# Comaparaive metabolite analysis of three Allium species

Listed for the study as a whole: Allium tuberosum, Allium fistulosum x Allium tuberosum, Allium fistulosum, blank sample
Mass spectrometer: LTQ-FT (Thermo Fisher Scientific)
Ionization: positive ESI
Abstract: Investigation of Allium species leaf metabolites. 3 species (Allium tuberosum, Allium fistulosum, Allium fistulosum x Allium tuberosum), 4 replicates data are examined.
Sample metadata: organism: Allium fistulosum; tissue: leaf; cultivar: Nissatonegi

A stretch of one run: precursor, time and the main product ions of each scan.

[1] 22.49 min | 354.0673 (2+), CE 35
278.8430	4
294.0297	2
323.0629	3
335.2996	2
336.0516	5
337.3034	9
338.0150	100
339.0667	22
344.5545	3
356.1836	3

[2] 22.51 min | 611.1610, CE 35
195.1025	12
196.1956	5
224.1039	3
236.2323	6
287.0983	55
365.2154	6
366.2137	11
367.3229	4
368.1558	4
369.1929	5
397.2434	42
398.2180	96
399.2740	12
435.3817	6
436.3287	6
437.1899	12
448.2947	46
449.1971	100
450.3174	16
578.2629	32
579.2912	6
593.3342	6

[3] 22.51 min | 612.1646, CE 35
195.0616	13
196.0492	7
287.0750	58
288.1122	9
366.2316	7
367.2137	9
368.2800	7
369.2228	7
370.2238	8
397.2407	34
398.2091	61
399.2508	89
400.3658	10
437.2571	8
438.1714	16
448.2685	18
449.1961	66
450.2211	100
451.3010	10
579.2243	38
580.1794	7
594.2823	7

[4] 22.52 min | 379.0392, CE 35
309.9615	35
311.0284	100

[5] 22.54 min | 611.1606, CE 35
195.0733	15
196.1245	6
236.1656	8
237.2146	4
287.0994	25
365.3234	6
366.2663	12
367.2842	3
368.2126	7
369.2457	9
397.3463	48
398.2730	95
399.2336	10
436.2024	8
437.1682	12
448.2440	39
449.2222	100
450.2642	16
578.2051	35
579.3215	6
592.3488	3
593.2233	4

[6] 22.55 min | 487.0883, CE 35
147.1285	4
287.0160	100
288.1025	4
361.1227	4
397.1605	6
405.9410	17
455.7884	5
459.7601	2
461.1816	3
471.9781	9

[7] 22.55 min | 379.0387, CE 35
309.9868	33
310.9486	100

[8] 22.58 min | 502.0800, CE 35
177.0858	2
249.0944	9
250.9856	6
283.0180	11
287.0827	22
339.0547	4
354.9670	3
372.2524	6
373.0538	14
380.0187	18
412.0152	98
413.0304	35
420.8226	2
483.9772	100

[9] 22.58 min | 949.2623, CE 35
287.1093	20
332.1850	10
616.3322	8
624.8551	29
786.5485	10
787.1747	7
804.7341	10
810.0621	6
811.2128	12
831.4581	8
836.2734	14
837.4940	13
865.3174	7
875.6325	13
876.6294	8
883.7260	22
894.1973	10
908.1375	77
918.8364	100
919.7833	11
925.3337	33
928.2143	10

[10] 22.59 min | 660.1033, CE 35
219.1007	15
254.9674	2
348.1811	4
427.9976	12
531.0399	100
585.0842	10

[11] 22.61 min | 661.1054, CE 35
202.1896	2
219.0885	16
220.0904	2
348.1760	4
427.9752	12
429.0914	4
531.0342	100
532.0771	34
585.0452	8
586.0441	4

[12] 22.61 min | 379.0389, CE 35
309.9999	32
311.0020	100

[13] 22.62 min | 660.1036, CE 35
202.1474	2
219.1460	18
348.1851	4
428.0135	13
456.9704	2
530.9539	100
585.1018	8
641.9736	2

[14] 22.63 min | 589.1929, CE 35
175.1167	4
229.2318	4
279.1989	5
291.1724	7
311.1345	38
323.1738	48
325.2484	5
333.1442	4
335.1702	11
341.1196	8
347.1287	8
353.0804	6
365.1083	6
377.1654	5
401.2514	10
417.0709	5
419.2251	7
505.2137	13
523.0452	21
541.0385	22
559.1537	100
570.8998	5

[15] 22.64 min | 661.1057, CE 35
219.1211	14
220.1378	2
348.1252	4
428.0082	12
429.1026	2
530.9642	100
532.0466	30
584.9589	9
586.1445	3

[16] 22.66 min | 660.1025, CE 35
202.0863	2
219.1584	16
348.1078	5
427.9327	12
530.9999	100
585.0224	11

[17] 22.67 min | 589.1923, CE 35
229.1225	5
279.0806	3
291.1705	5
311.1878	36
323.1725	42
325.2388	4
333.0903	3
335.2195	10
340.9290	4
347.2085	7
353.0461	5
365.1715	5
377.1088	5
401.1434	11
417.0393	4
419.1965	7
435.0308	3
505.0710	11
523.1956	24
541.1115	26
559.0670	100
571.1405	5

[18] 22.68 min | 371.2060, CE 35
129.1104	2
151.0757	13
191.1365	3
193.1306	4
209.1334	100
259.1364	2
311.2730	2
325.1018	21
339.1453	4
342.9150	7
353.1191	27
355.0658	62
356.0574	4

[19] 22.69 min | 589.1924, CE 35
175.1363	3
229.1894	4
279.1636	3
291.1345	7
311.1694	35
315.0299	3
323.0911	41
325.1589	3
335.1296	12
341.0983	6
347.1581	8
353.1696	3
365.1346	5
377.0547	5
401.2102	13
417.1063	5
419.1929	6
435.0945	4
505.2159	11
523.1536	24
541.1663	22
559.1474	100

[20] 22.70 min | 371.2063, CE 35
147.1310	4
151.1166	8
164.9994	6
209.2088	100
258.2924	5
290.8644	4
311.1107	8
316.0594	5
325.0946	24
326.2827	4
327.1519	6
329.1244	5
339.0411	15
343.2287	9
348.1230	5
352.9502	53
353.9322	14
355.1575	94
356.2108	15
357.7680	4
359.9956	5
362.1205	10

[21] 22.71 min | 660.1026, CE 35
219.1824	14
255.1032	2
348.1830	5
428.0200	11
531.0735	100
585.0870	10

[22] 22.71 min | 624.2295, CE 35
311.2080	17
323.1470	12
325.1016	3
335.2513	3
341.1086	3
347.0886	2
348.2274	3
353.1925	3
376.9327	2
401.1158	4
411.4318	3
419.1439	2
505.1908	2
523.1562	21
541.0353	20
559.0479	88
588.3271	15
588.9765	100

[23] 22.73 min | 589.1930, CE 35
229.0930	4
251.2561	3
278.9615	4
291.1950	6
311.2269	36
315.1842	3
323.2093	41
325.2197	4
335.2188	10
340.9672	5
347.2509	10
353.1959	4
365.1010	6
377.1680	7
401.0975	11
417.0535	5
419.0581	5
505.1435	11
523.2330	19
541.2094	21
559.0709	100
571.0135	3

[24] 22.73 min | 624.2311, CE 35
279.2135	2
311.0969	15
323.0974	10
325.2641	2
340.9707	3
348.1740	3
353.2073	3
377.1442	2
401.3024	4
411.2039	4
419.2230	2
505.0231	3
523.2304	17
541.0649	21
559.0320	91
588.3398	12
589.0350	100
591.4423	2

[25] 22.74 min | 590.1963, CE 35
291.2744	7
311.1572	43
312.2153	15
323.1909	35
324.2233	19
325.1924	6
335.1349	17
347.0668	7
381.7572	6
401.1640	10
424.0085	21
435.0788	7
505.0823	11
506.1089	6
522.9953	19
524.0775	13
541.1805	22
542.1680	15
559.0822	100
560.2142	57
571.9575	6
575.1036	15

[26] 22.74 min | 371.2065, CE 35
193.1856	2
203.1346	2
209.1034	58
222.9200	2
240.8643	3
280.8133	3
290.8378	6
299.0594	3
325.1079	23
329.2565	3
330.0908	3
334.7129	3
339.1697	12
340.1534	3
342.0400	4
343.0225	8
348.3029	2
352.9254	56
353.8549	11
354.9883	100
356.1198	4
357.3301	4

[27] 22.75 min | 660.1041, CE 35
219.1053	14
348.0792	4
428.0702	9
530.9930	100
585.0105	11

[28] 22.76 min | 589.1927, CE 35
229.1669	4
291.1578	5
311.2184	32
323.1271	42
325.2363	4
333.1481	3
335.1135	10
341.0795	3
347.2590	5
353.1783	4
365.0788	4
377.2111	5
383.2319	3
401.2463	11
417.1464	4
419.1695	8
435.1400	4
505.1495	11
523.2373	23
541.1722	22
559.0632	100
571.3066	4

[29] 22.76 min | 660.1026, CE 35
219.1760	13
348.1824	2
427.9315	7
531.0095	100
585.0447	12

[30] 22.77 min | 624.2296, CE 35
311.1572	22
323.0567	11
325.1514	4
335.0732	4
341.0867	4
347.0156	3
348.1827	12
401.2869	5
411.3439	14
412.4539	4
413.2425	3
419.1782	4
494.8677	5
522.4323	3
523.1661	22
541.0939	26
558.5213	14
559.1636	100
588.5080	46
589.1321	98
606.3658	5
607.2869	8

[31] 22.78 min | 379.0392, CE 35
310.0515	36
311.0076	100

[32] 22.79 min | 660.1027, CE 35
202.0860	2
219.0839	14
348.1859	2
428.0101	6
531.0186	100
585.0546	11
641.9825	2

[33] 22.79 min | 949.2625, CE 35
287.1038	48
329.2787	22
406.0917	26
614.5502	21
625.0429	24
641.2804	19
739.7243	22
743.5598	39
773.2557	59
786.7999	92
823.1821	30
841.2651	17
843.9710	18
862.3946	19
867.4842	100
874.1650	29
900.7061	94
903.0032	35
908.5554	27
912.2117	26
918.7137	40
930.7128	33

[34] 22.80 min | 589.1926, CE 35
199.0824	4
291.2119	7
311.2204	38
323.2458	41
335.2530	8
341.0449	5
347.0600	11
353.1720	6
365.1041	7
377.1930	4
399.1862	5
401.1534	12
419.2577	6
505.1385	17
523.2281	26
541.1481	12
543.0417	4
553.1406	5
559.0361	100
570.5103	9
571.2693	6
575.0938	15

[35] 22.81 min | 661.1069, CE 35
219.1089	13
348.1954	2
427.9905	6
531.0325	100
532.0229	31
585.0303	10
586.0851	5

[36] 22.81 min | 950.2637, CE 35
339.2680	18
496.3574	22
607.8834	35
649.2167	18
679.3839	40
684.1806	39
706.4324	18
754.6666	27
785.2918	15
787.3797	83
824.2010	35
898.6250	29
900.8790	18
907.1030	14
909.4457	87
910.1582	39
919.4749	100
924.5511	28
925.2415	59
930.8533	18
932.0237	36
936.0081	93

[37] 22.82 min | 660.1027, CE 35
219.1533	14
428.0108	5
530.9549	100
584.9606	12

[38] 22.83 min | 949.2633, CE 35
382.4042	11
592.4534	53
625.2757	35
735.6769	17
740.1495	19
784.2567	12
787.1511	21
817.1364	14
830.4957	19
845.2510	27
848.2075	48
864.1619	27
880.3652	48
885.3862	11
905.9155	37
908.0061	100
913.4255	20
919.3307	52
930.8399	21
931.4448	25
932.2141	31
939.5198	62

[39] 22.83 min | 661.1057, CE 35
219.1523	13
348.0710	2
427.9778	5
531.0515	100
532.0095	31
585.0621	10
586.0333	5

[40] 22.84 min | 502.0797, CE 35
287.0790	2
372.8315	3
380.0525	4
412.9899	100

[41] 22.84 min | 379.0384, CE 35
309.9351	31
310.9145	100

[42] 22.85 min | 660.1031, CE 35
219.1791	13
428.0187	6
530.9658	100
585.0248	11

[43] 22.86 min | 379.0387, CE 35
310.0114	32
310.9999	100

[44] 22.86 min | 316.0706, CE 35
160.0262	8
162.1175	23
191.8592	2
208.9735	35
225.9412	100
226.9887	41
228.1787	3
261.0652	22
268.9983	3
270.0649	8
273.2278	5
275.0906	16
279.0047	4
284.1397	2
287.8737	8
292.8737	3
297.3002	2
298.1504	16
300.1745	2
301.2095	3
306.8724	5
308.3435	2

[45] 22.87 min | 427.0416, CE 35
278.1192	16
308.1530	3
338.0497	3
350.9442	3
353.0467	3
354.0690	4
365.3257	3
366.1576	3
367.1134	4
379.9278	3
381.1964	3
383.4520	2
395.0306	5
396.1598	5
397.0408	3
398.2272	3
408.2466	8
408.9937	5
410.9897	100
411.9580	15
413.0844	3

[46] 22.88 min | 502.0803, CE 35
412.9837	100

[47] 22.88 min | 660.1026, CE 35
202.1598	3
219.0524	12
348.2705	2
427.9977	6
530.9647	100
585.1303	9

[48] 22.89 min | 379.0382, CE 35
310.0097	31
311.0107	100

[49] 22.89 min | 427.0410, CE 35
272.2022	3
278.0461	19
297.0350	3
306.7792	3
308.2746	4
320.2606	2
351.2022	4
353.2226	4
367.1052	4
381.9954	3
383.0051	5
385.0530	2
394.9442	7
396.1662	4
408.3992	8
409.1176	12
410.1016	8
410.9727	100
411.9595	21
413.1070	3

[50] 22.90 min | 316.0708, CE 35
160.0692	4
162.1949	28
194.1623	4
209.0358	30
218.1719	7
225.9195	100
227.0566	52
256.2750	4
260.9307	61
270.1608	10
273.0635	23
274.9326	43
278.9530	18
287.1595	5
288.0438	5
296.9752	8
298.1917	32
299.0023	6
301.1078	11
302.0573	5
302.9125	5
304.0871	5

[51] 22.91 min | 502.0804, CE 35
412.9956	100

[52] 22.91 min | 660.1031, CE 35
219.1556	13
348.3071	2
427.9042	7
530.9559	100
585.1277	11

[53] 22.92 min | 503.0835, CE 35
413.1611	35
414.0362	100

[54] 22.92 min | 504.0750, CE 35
413.0576	35
414.1892	30
415.0361	100

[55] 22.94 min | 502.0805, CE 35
412.9920	100

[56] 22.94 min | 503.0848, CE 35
413.1811	36
414.0485	100

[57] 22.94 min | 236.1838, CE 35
86.1170	100
151.1724	9
166.1126	85
221.1670	2

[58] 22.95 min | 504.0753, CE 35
323.1900	3
413.0739	43
414.0631	43
415.0290	100

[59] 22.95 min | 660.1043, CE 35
219.1693	10
316.9484	2
428.0518	7
530.9513	100
558.6412	2
585.0122	11
642.2225	2

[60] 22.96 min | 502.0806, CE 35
413.0163	100

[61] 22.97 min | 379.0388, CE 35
310.0047	30
311.0075	100

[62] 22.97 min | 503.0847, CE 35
323.1482	3
413.1684	33
414.0388	100

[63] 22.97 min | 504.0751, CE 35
323.2298	4
375.0187	2
413.0214	57
414.2262	27
415.0631	100
